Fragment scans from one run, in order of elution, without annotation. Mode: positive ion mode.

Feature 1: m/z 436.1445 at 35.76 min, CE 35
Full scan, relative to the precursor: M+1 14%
229.100 34
247.156 23
264.996 100
273.254 32
305.149 29
307.160 53
335.165 93
345.764 23
389.820 36
391.174 30
392.388 39
399.365 31
418.237 63
419.262 85

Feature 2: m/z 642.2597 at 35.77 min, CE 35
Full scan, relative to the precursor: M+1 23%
207.093 6
319.244 6
340.963 4
348.178 32
462.368 11
479.955 9
480.767 9
481.537 11
485.761 4
510.144 100
595.636 5
614.061 6
620.265 8
624.102 10

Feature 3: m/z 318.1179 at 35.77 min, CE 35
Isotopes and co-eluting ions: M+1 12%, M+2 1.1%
138.949 37
139.989 31
157.140 9
180.012 5
181.111 6
261.197 81
273.129 8
277.119 8
283.214 8
287.077 5
300.027 12
301.048 100
301.859 40
310.279 6

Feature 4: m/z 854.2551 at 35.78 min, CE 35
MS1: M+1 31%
436.406 18
449.215 19
522.355 53
560.176 33
610.680 24
652.139 18
692.316 22
707.133 30
709.613 21
722.428 65
818.511 64
824.102 52
834.615 100
836.112 33

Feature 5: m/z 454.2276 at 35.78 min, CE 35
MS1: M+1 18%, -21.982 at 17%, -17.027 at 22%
141.150 14
254.134 14
269.186 11
274.313 13
293.299 18
298.778 15
300.036 18
331.217 16
335.174 20
359.391 18
393.259 18
393.987 16
423.823 26
436.248 100

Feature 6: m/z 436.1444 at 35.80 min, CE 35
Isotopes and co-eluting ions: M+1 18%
175.107 12
228.979 31
264.914 100
272.118 44
273.088 52
274.147 18
304.294 10
307.168 21
330.840 10
390.364 23
400.324 23
418.288 57
419.140 17
426.392 23

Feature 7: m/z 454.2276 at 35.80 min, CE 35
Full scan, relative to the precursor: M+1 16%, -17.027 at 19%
137.028 17
173.119 18
248.909 15
272.253 12
280.122 25
292.248 59
298.995 14
325.212 24
352.785 14
369.414 15
409.981 15
418.396 29
436.264 100
437.326 40

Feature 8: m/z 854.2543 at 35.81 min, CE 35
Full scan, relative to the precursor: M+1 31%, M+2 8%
427.366 62
508.109 29
560.024 22
586.290 47
674.458 36
682.494 37
694.594 29
724.964 39
766.586 100
822.218 36
836.488 87
839.783 62

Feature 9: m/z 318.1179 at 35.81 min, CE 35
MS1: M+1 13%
138.857 21
140.007 20
156.893 8
174.979 4
242.056 5
255.984 5
261.188 51
274.909 5
277.263 4
283.126 7
284.134 10
287.237 4
301.223 100
302.179 10

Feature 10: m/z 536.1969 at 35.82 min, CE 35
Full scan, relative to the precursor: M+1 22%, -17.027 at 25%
249.091 28
327.336 88
328.208 95
329.357 43
339.221 25
345.181 24
363.222 56
385.963 36
386.896 100
464.897 26
491.681 40
492.482 33
518.148 83
519.058 36

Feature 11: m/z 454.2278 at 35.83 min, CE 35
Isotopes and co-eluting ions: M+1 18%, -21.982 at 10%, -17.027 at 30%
191.152 9
252.253 15
268.094 14
292.361 7
304.677 14
322.204 13
333.337 7
369.323 7
373.408 7
413.099 14
423.790 13
436.305 100
437.308 37
445.170 8

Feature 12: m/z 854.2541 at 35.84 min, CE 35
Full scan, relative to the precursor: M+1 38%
463.209 84
465.973 32
525.509 68
568.041 45
655.913 68
674.242 65
679.000 48
750.345 45
776.048 68
836.573 100

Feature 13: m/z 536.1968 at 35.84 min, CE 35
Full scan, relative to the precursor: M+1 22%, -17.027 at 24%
219.017 52
270.137 56
327.313 76
328.281 46
329.131 75
345.075 34
350.821 58
356.044 23
363.013 87
380.884 38
387.145 100
405.348 23
483.257 23
518.117 68

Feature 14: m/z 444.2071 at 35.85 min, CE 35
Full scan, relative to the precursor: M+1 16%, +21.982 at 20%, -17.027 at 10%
146.939 7
147.988 32
162.920 11
175.050 7
176.899 8
250.964 17
279.051 18
297.089 100
320.203 11
320.956 49
338.096 7
338.904 62
398.047 6
426.336 17

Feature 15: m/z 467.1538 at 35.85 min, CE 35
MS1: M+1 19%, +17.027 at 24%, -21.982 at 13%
137.022 8
286.249 12
287.079 31
305.196 100
311.107 10
328.127 10
377.989 13
380.141 12
395.956 7
423.282 41
426.675 10
448.418 42
449.354 18
450.487 19

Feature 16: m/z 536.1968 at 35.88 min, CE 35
230.955 25
327.292 100
328.257 77
329.178 21
330.271 23
345.008 34
350.986 23
357.021 25
363.041 44
369.169 24
386.282 100
386.935 87
504.787 19
518.220 73

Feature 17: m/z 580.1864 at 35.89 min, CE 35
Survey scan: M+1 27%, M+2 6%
229.030 31
230.913 21
246.993 22
249.006 18
315.060 13
333.116 100
351.107 44
368.356 16
369.043 73
388.905 38
404.090 14
406.344 13
407.016 39
424.826 23

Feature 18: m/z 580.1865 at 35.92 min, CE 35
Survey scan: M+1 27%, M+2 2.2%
205.050 9
228.983 43
231.096 24
247.099 27
248.876 20
302.934 16
315.160 17
333.158 99
351.148 42
368.884 100
388.904 46
404.201 17
407.008 45
424.675 31

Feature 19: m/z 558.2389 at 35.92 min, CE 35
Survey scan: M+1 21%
209.042 14
325.156 13
342.715 13
343.333 23
360.948 84
368.161 13
378.909 100
425.278 48
443.309 13
482.563 16
495.290 29
514.356 25
539.400 20
540.159 57

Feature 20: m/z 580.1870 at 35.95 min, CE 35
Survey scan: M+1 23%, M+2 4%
211.121 11
229.067 39
230.913 35
247.061 24
248.734 21
315.126 18
333.113 100
351.122 50
368.149 13
369.006 88
389.026 35
404.110 11
406.843 54
424.919 27

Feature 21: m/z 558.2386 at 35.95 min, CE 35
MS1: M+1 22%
325.173 18
343.068 20
344.293 16
361.006 95
378.349 16
379.003 100
396.169 16
425.096 16
426.218 10
504.577 14
522.017 11
539.351 34
540.274 25
541.560 9

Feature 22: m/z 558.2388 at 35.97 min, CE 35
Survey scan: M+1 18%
191.228 6
310.069 7
325.221 7
343.325 6
361.095 48
377.801 6
378.894 100
396.236 21
397.168 6
407.963 6
425.088 12
495.188 9
512.198 9
540.164 55

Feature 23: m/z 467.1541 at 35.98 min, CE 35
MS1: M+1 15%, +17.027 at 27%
137.050 11
303.734 18
305.206 67
306.022 8
309.119 8
320.329 10
406.193 9
409.348 12
423.274 10
427.312 13
431.368 12
448.334 11
449.271 100
450.351 28

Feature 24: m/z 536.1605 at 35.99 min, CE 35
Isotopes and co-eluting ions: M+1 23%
230.971 12
249.081 10
270.048 15
288.044 26
328.230 14
345.114 18
351.122 20
362.894 12
374.158 21
386.295 20
386.937 100
407.338 9
437.194 12
518.348 37

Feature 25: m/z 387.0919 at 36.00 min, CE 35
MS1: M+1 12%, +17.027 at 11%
301.302 5
343.188 100
369.222 5

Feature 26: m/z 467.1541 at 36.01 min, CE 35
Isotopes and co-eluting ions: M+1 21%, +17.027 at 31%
229.016 20
284.243 27
305.159 92
318.107 22
328.179 13
347.166 16
422.444 26
423.249 40
431.150 13
432.514 20
448.270 13
449.215 100
450.310 39
455.185 14

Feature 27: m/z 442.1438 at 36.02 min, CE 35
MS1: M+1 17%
310.010 17
424.151 100
425.220 11

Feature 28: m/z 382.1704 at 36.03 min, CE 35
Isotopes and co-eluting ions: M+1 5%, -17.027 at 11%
119.925 18
162.155 9
166.001 12
217.048 8
261.049 13
292.092 9
302.274 13
308.173 12
335.949 15
338.253 8
340.882 11
352.124 8
364.226 100
364.894 18

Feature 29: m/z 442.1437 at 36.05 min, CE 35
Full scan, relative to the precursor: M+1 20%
309.997 10
424.185 100
425.275 13

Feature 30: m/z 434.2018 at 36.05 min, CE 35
254.215 4
271.081 48
272.008 100
351.851 4
358.884 5
374.079 6
375.094 5
377.198 5
388.159 6
390.022 6
398.109 11
399.105 6
416.215 29
417.301 12

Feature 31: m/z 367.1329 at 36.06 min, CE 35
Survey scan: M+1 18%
116.067 4
149.023 3
203.064 7
204.969 5
215.192 3
237.044 7
283.035 5
321.076 8
330.318 38
335.762 10
339.259 11
348.317 100
349.206 37
350.279 6

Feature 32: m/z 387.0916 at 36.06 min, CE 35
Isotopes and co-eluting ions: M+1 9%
245.095 4
301.190 5
343.259 100
369.228 4

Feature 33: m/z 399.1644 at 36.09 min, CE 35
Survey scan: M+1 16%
131.101 12
135.927 4
162.993 64
183.086 4
218.922 8
237.096 100
258.998 5
275.033 3
325.316 4
350.168 10
355.100 4
371.202 4
375.747 5
381.225 24

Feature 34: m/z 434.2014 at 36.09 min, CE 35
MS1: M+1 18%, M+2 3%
250.091 4
254.802 4
271.152 38
272.106 100
302.120 5
362.027 6
368.319 4
375.369 4
389.210 5
390.334 6
398.312 11
399.123 5
416.110 54
417.482 9

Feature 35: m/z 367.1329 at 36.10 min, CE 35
217.101 6
229.042 11
233.824 5
237.275 5
246.929 8
294.721 7
309.233 6
312.260 12
321.018 8
323.138 14
330.241 41
331.347 9
348.342 100
349.276 95

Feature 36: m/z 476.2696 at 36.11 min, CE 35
147.050 5
164.949 6
279.079 11
297.150 100
308.884 5
326.787 6

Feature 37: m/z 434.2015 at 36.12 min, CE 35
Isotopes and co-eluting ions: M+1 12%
207.042 12
271.084 34
272.221 100
306.332 7
366.126 6
371.772 6
374.257 11
375.009 29
398.296 5
399.226 4
406.357 5
407.470 5
416.236 83
417.314 4

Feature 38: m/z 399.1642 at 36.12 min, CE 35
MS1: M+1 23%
130.880 19
147.985 4
158.055 4
161.137 7
163.107 82
201.132 14
205.103 7
219.005 18
237.137 100
244.256 4
353.370 7
363.197 4
381.234 8
390.066 4

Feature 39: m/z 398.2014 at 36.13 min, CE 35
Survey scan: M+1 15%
148.959 7
211.088 6
236.150 11
250.246 12
310.277 14
338.005 12
351.133 7
352.095 21
363.402 12
370.246 10
375.115 16
380.238 100
381.097 8
383.203 6

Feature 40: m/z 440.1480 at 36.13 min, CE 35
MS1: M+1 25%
422.196 100
423.207 9

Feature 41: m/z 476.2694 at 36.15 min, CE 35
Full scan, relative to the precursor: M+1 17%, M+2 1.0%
146.968 4
165.044 6
279.046 9
297.138 100
326.751 5

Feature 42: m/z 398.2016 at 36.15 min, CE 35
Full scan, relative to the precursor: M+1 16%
148.955 13
232.154 12
259.135 20
273.270 11
281.024 11
294.966 25
312.384 11
326.052 18
350.364 15
351.433 22
352.256 17
357.187 26
368.192 13
380.139 100

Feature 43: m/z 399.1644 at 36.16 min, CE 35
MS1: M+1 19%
130.997 31
148.005 4
160.898 7
163.076 92
201.086 18
205.080 5
219.118 9
237.097 100
310.302 5
338.927 3
350.182 4
351.202 7
368.096 5
381.085 11

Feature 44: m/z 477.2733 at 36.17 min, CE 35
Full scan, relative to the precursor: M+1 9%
297.143 55
298.119 100

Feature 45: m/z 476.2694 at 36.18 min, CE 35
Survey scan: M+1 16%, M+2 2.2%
146.969 3
279.038 4
297.105 100

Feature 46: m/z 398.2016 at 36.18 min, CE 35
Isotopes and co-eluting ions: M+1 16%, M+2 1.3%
197.047 28
223.264 20
230.943 36
280.165 16
295.099 100
311.281 34
342.714 31
352.032 28
353.926 19
369.219 41
370.147 22
380.141 42
380.830 18
384.310 28

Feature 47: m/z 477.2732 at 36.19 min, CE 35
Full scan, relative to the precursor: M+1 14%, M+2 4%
297.158 61
298.152 100

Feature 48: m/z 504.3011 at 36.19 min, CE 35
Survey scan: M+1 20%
297.132 100

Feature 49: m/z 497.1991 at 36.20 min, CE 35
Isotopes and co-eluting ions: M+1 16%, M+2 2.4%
293.138 8
296.977 5
317.179 15
318.324 3
335.297 82
376.016 8
419.214 16
437.179 43
453.313 6
455.263 100
461.153 17
478.509 15
479.297 82
480.194 12

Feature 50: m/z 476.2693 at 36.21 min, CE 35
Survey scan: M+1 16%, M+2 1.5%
297.161 53
298.129 100

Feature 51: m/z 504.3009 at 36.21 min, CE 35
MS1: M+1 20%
297.104 100

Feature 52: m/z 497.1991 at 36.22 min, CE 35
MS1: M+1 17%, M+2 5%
287.194 4
317.104 10
333.096 5
335.222 90
419.254 5
437.190 36
450.966 4
453.292 6
455.299 100
461.032 10
478.294 7
479.254 70
480.163 4
488.343 9

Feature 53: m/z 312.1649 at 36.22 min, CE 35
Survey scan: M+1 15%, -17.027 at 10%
240.112 30
243.854 3
244.910 3
253.883 4
265.802 4
268.052 7
280.021 19
281.311 4
283.203 4
284.318 11
293.943 27
294.886 100
302.835 8

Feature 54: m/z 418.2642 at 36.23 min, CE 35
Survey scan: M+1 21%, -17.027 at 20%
401.203 100

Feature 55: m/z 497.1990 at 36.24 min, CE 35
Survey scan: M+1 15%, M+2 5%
274.845 5
298.170 5
334.338 6
335.234 100
378.975 4
394.456 6
413.227 6
419.257 4
436.414 9
437.247 54
455.317 85
461.174 19
478.055 10
479.242 62

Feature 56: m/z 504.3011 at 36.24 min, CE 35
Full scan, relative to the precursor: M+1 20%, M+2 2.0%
297.083 100

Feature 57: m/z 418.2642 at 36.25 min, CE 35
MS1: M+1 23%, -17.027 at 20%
401.170 100

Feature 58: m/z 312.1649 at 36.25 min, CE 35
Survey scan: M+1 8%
95.023 4
188.073 5
194.107 13
196.246 5
236.163 5
238.000 4
240.146 67
253.208 8
266.247 10
280.167 10
282.171 10
284.208 8
293.706 8
295.071 100

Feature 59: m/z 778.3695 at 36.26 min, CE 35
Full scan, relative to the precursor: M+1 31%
287.222 11
307.184 18
319.230 11
362.199 15
377.912 14
482.062 10
601.306 39
602.371 100
616.266 68
704.188 12
724.207 22
742.029 19
759.719 11
760.413 15

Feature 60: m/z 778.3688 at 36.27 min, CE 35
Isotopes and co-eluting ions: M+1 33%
286.873 15
362.350 30
435.225 12
512.077 17
599.435 17
601.222 19
602.314 100
605.514 15
616.261 19
640.173 12
641.223 14
705.358 15
734.566 19
742.296 17

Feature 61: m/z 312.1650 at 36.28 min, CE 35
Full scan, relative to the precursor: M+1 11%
92.027 5
150.134 6
162.827 5
220.127 6
240.148 100
248.282 3
249.265 4
281.064 4
284.026 8
294.182 26
295.089 31

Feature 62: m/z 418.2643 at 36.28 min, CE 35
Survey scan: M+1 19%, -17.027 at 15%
400.670 7
401.304 100

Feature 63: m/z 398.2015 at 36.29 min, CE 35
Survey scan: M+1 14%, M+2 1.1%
130.992 22
148.045 5
161.003 8
163.041 62
201.092 16
205.080 6
219.095 6
236.978 100
295.714 6
350.361 3
381.047 13

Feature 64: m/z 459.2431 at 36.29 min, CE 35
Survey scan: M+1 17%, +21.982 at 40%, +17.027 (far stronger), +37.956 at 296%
216.222 42
284.348 51
297.327 43
329.153 16
331.119 14
333.127 17
336.297 12
353.412 13
368.051 17
379.346 15
415.187 17
429.344 22
439.158 13
441.255 100

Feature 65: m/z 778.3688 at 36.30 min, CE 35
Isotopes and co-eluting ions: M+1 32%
297.176 30
332.007 24
491.402 61
601.461 60
602.378 100
616.136 60
617.180 22
649.403 27
691.803 21
696.419 22
742.727 29
759.191 29
760.139 65
761.284 85

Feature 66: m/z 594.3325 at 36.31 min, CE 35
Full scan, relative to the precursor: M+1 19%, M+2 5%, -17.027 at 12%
415.245 100

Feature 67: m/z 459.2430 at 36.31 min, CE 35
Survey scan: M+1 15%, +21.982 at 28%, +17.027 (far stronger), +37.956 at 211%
245.894 6
297.015 6
309.679 7
327.225 9
334.267 6
343.655 10
346.253 12
371.238 6
397.158 10
422.976 9
428.119 13
429.222 11
441.264 100
444.118 9

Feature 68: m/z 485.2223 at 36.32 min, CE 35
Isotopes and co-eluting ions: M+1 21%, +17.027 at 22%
146.930 51
302.920 54
309.064 58
321.012 57
323.023 96
338.845 100
397.093 38
400.392 34
438.910 29
441.297 38
447.823 31
467.207 98
475.834 98
476.438 35

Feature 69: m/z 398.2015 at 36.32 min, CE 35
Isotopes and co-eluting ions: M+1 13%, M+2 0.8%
130.834 37
146.937 10
147.911 5
162.999 70
177.129 3
201.125 18
219.236 9
237.107 100
295.917 13
314.119 4
372.058 4
381.184 25
382.450 4
389.662 9

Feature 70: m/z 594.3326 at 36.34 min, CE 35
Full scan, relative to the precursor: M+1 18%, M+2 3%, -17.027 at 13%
415.192 100

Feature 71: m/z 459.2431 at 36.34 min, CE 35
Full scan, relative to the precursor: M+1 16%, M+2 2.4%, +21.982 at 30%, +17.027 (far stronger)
253.182 17
287.077 6
309.115 8
333.204 9
345.301 6
389.394 30
397.436 9
403.852 8
412.468 15
417.285 11
427.270 17
431.279 10
441.293 100
450.896 8

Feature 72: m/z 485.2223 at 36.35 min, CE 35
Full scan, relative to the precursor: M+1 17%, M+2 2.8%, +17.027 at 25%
147.118 10
185.049 12
223.191 24
308.148 19
320.733 48
322.962 20
335.186 16
396.381 12
424.397 14
426.194 18
439.428 46
441.157 18
467.114 100
468.267 56

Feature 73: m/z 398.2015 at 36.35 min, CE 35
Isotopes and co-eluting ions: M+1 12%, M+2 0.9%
131.021 20
151.173 12
161.181 8
162.982 73
201.135 12
205.193 8
219.129 13
231.165 8
237.060 100
294.963 8
353.269 11
363.180 17
381.190 37
390.276 15

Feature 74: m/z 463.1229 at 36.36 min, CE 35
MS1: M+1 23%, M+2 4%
301.061 100

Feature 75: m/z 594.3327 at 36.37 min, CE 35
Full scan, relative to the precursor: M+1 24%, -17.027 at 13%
415.194 100

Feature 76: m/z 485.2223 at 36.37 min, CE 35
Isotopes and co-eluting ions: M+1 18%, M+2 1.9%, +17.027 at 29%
305.229 41
319.019 20
321.129 100
323.229 50
335.205 21
337.127 25
338.232 22
338.958 83
348.386 24
385.020 62
439.250 27
441.433 50
467.278 26
468.121 34

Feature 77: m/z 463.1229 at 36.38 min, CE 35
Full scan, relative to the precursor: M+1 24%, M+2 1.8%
301.100 100

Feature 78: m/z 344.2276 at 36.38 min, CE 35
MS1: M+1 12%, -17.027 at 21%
327.167 100

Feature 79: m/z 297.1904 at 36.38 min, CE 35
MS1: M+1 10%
88.950 18
102.990 100
133.047 67
147.004 65
177.038 35
191.062 10
209.145 16
220.981 10
253.064 16
265.137 3
279.026 6

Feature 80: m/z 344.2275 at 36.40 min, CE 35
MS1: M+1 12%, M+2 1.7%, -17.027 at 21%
327.139 100

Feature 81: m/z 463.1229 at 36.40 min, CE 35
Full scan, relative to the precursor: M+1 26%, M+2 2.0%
301.115 100

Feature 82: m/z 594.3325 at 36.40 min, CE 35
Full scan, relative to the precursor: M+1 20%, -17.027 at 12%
415.234 40
416.290 100
457.220 3
577.154 9

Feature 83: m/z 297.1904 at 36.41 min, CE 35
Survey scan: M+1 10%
89.034 16
102.960 100
133.028 65
147.003 59
177.061 40
191.013 12
208.993 12
221.020 10
234.895 3
253.158 17
264.975 4
279.069 5

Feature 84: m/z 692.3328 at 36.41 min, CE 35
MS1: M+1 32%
367.998 19
371.123 11
479.710 15
490.293 36
502.180 17
511.981 32
529.964 69
606.811 18
612.297 18
633.487 16
636.605 18
640.184 12
656.099 55
674.339 100

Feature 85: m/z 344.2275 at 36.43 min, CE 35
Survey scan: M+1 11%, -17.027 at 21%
327.190 100

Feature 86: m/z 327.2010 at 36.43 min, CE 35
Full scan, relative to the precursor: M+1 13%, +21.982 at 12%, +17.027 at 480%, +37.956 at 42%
133.057 100
177.002 38
221.096 21
239.156 20
264.990 4
283.156 17
309.084 11

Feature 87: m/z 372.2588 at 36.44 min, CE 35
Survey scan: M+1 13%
327.199 100

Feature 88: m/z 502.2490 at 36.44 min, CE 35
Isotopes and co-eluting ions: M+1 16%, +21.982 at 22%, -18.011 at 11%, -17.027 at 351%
218.077 32
331.926 24
338.325 34
339.003 25
340.121 84
340.955 26
352.261 48
427.264 76
458.105 37
466.309 35
467.242 23
474.454 26
484.406 95
485.207 100

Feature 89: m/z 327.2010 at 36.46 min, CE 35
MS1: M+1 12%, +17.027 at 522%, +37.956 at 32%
133.004 100
177.011 40
220.974 20
239.200 20
265.082 4
283.121 15
309.063 10

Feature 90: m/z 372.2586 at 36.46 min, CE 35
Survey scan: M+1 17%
327.159 100

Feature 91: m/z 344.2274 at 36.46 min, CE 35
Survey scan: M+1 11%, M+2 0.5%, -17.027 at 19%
183.080 4
327.090 25
328.193 100

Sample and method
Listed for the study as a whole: Petroselinum crispum, blank sample
Acquired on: LTQ-FT (Thermo Fisher Scientific)
Sample: treatment: greenhouse grown, 34S labeled; cultivar: Paramount; organism: Petroselinum crispum; tissue: shoot
Data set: LC-MS analysis of parsley
Repository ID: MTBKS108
